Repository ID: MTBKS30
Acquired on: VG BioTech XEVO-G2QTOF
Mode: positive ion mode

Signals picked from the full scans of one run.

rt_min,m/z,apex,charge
1.93,145.047,2.5e2,-
1.93,115.038,1.5e2,-
1.93,159.968,1.3e2,-
1.93,160.096,1.2e2,-
1.94,186.074,3.6e2,-
1.94,178.087,2.8e2,-
1.94,399.072,1.8e2,-
1.95,477.127,3.2e2,-
1.95,346.115,3.2e2,-
1.95,348.123,2.2e2,-
1.96,474.110,2.8e2,-
1.96,188.093,2.0e2,-
1.96,265.152,2.8e2,-
1.96,216.089,1.8e2,-
1.96,264.125,1.8e2,-
1.96,96.960,1.3e2,-
1.96,327.148,1.3e2,-
1.96,157.048,1.3e2,-
1.97,253.131,2.5e2,-
1.97,307.078,1.2e2,-
1.98,138.090,4.6e2,-
1.98,146.058,3.9e2,-
1.98,183.064,1.9e2,-
1.98,151.037,1.7e2,-
1.98,514.234,1.3e2,-
1.98,158.566,1.2e2,-
1.98,240.122,1.2e2,-
1.99,198.078,4.0e2,-
1.99,121.064,3.6e2,-
1.99,415.095,3.2e2,-
1.99,326.138,2.9e2,-
1.99,202.955,2.4e2,-
1.99,422.120,1.3e2,-
1.99,369.067,1.2e2,-
1.99,222.087,3.2e2,-
1.99,308.202,2.0e2,-
1.99,182.989,1.7e2,-
1.99,478.140,1.6e2,-
1.99,111.018,1.4e2,-
2.00,259.079,4.3e2,-
2.00,211.062,4.2e2,-
2.00,597.233,3.7e2,-
2.00,457.184,2.3e2,-
2.00,254.160,2.2e2,-
2.00,150.054,2.0e2,-
2.00,169.975,1.9e2,-
2.00,173.572,1.9e2,-
2.00,349.091,1.7e2,-
2.00,182.084,1.6e2,-
2.00,260.101,1.4e2,-
2.00,182.078,1.4e2,-
2.00,188.091,1.3e2,-
2.01,355.100,4.4e2,-
2.01,173.569,3.9e2,-
2.01,259.068,3.7e2,-
2.01,124.040,2.9e2,-
2.01,169.050,1.8e2,-
2.01,174.074,1.7e2,-
2.01,131.071,1.4e2,-
2.02,544.245,3.4e2,-
2.02,258.171,2.4e2,-
2.02,242.139,2.1e2,-
2.02,97.028,1.5e2,-
2.03,169.103,4.3e2,-
2.03,212.092,3.5e2,-
2.03,127.039,3.1e2,-
2.03,330.117,1.5e2,-
2.03,129.057,1.3e2,-
2.04,582.163,4.3e2,-
2.04,306.102,4.2e2,-
2.04,233.983,3.1e2,-
2.04,163.059,1.5e2,-
2.04,181.094,1.3e2,-
2.04,183.112,1.2e2,-
2.08,319.045,2.4e2,-
2.08,233.975,1.6e2,-
2.08,85.064,1.4e2,-
2.09,158.089,3.4e2,-
2.09,465.143,3.1e2,-
2.09,167.068,3.0e2,-
2.09,85.028,2.7e2,-
2.09,172.062,2.6e2,-
2.09,339.069,2.4e2,-
2.09,171.110,2.3e2,-
2.09,209.084,2.0e2,-
2.09,149.931,1.6e2,-
2.09,97.025,1.4e2,-
2.10,474.103,3.0e2,-
2.10,140.047,1.4e2,-
2.10,171.996,1.3e2,-
2.10,362.178,1.9e2,-
2.10,113.060,1.7e2,-
2.10,353.133,1.7e2,-
2.10,144.102,1.5e2,-
2.10,538.136,1.4e2,-
2.11,195.063,3.1e2,-
2.11,227.095,2.6e2,-
2.11,172.096,2.1e2,-
2.11,190.048,1.6e2,-
2.11,209.094,1.3e2,-
2.11,390.125,1.2e2,-
2.11,128.949,2.4e2,-
2.11,146.165,2.0e2,-
2.11,465.129,1.8e2,-
2.11,141.056,1.8e2,-
2.11,415.187,1.7e2,-
2.11,131.070,1.5e2,-
2.11,109.025,1.4e2,-
2.12,181.045,3.4e2,-
2.12,190.052,2.6e2,-
2.12,309.195,2.0e2,-
2.13,382.186,4.8e2,-
2.13,293.115,4.3e2,-
2.13,192.101,2.1e2,-
2.13,426.034,2.6e2,-
2.13,451.151,2.3e2,-
2.13,289.078,1.8e2,-
2.13,357.108,1.7e2,-
2.13,146.088,1.2e2,-
2.15,169.049,4.6e2,-
2.15,150.071,4.5e2,-
2.15,426.025,4.3e2,-
2.15,289.093,1.6e2,-
2.15,135.067,1.3e2,-
2.15,209.079,1.2e2,-
2.16,197.044,3.7e2,-
2.16,390.143,2.8e2,-
2.16,145.027,2.1e2,-
2.16,799.132,1.9e2,-
2.16,395.097,1.5e2,-
2.17,796.122,3.2e2,-
2.17,798.115,3.0e2,-
2.17,412.066,2.8e2,-
2.17,141.053,2.2e2,-
2.17,311.119,2.1e2,-
2.17,144.099,2.0e2,-
2.17,369.081,1.4e2,-
2.17,385.111,1.4e2,-
2.17,165.052,1.4e2,-
2.17,458.143,1.3e2,-
2.17,330.113,1.3e2,-
2.18,139.039,4.8e2,-
2.18,409.054,3.9e2,-
2.18,388.124,2.5e2,-
2.18,137.026,2.0e2,-
2.18,427.022,1.1e2,-
2.21,400.145,4.8e2,-
2.21,658.162,3.1e2,-
2.21,443.161,2.4e2,-
2.21,259.124,1.9e2,-
2.22,234.112,4.3e2,-
2.22,186.960,3.3e2,-
2.22,157.044,1.3e2,-
2.23,111.044,1.7e2,-
2.23,175.058,1.6e2,-
2.23,258.135,1.6e2,-
2.24,337.091,3.9e2,-
2.24,341.087,2.9e2,-
2.24,135.042,2.8e2,-
2.24,138.056,2.6e2,-
2.24,458.162,2.6e2,-
2.24,125.063,2.0e2,-
2.24,362.147,1.5e2,-
2.24,169.981,1.2e2,-
2.25,467.062,3.6e2,-
2.25,138.053,3.0e2,-
2.25,605.243,2.9e2,-
2.25,327.104,1.8e2,-
2.25,232.102,1.4e2,-
2.26,157.050,4.6e2,-
2.26,147.065,3.9e2,-
2.26,129.053,3.6e2,-
2.26,149.024,2.8e2,-
2.26,153.054,2.3e2,-
2.26,341.080,1.9e2,-
2.26,291.089,1.8e2,-
2.26,658.150,1.8e2,-
2.26,153.127,1.5e2,-
2.26,389.108,1.3e2,-
2.27,203.054,1.9e2,-
2.27,85.027,1.7e2,-
2.27,136.075,1.2e2,-
2.28,362.144,4.3e2,-
2.28,135.569,3.3e2,-
2.28,149.060,3.1e2,-
2.28,171.995,1.7e2,-
2.28,200.099,1.2e2,-
2.28,195.115,1.2e2,-
2.29,131.049,3.4e2,-
2.29,245.095,3.0e2,-
2.29,343.130,2.8e2,-
2.29,165.056,2.8e2,-
2.29,198.079,2.3e2,-
2.31,168.065,2.7e2,-
2.31,259.062,2.6e2,-
2.31,222.149,1.2e2,-
2.34,147.077,2.2e2,-
2.34,397.186,1.7e2,-
2.34,457.133,1.4e2,-
2.35,449.223,4.8e2,-
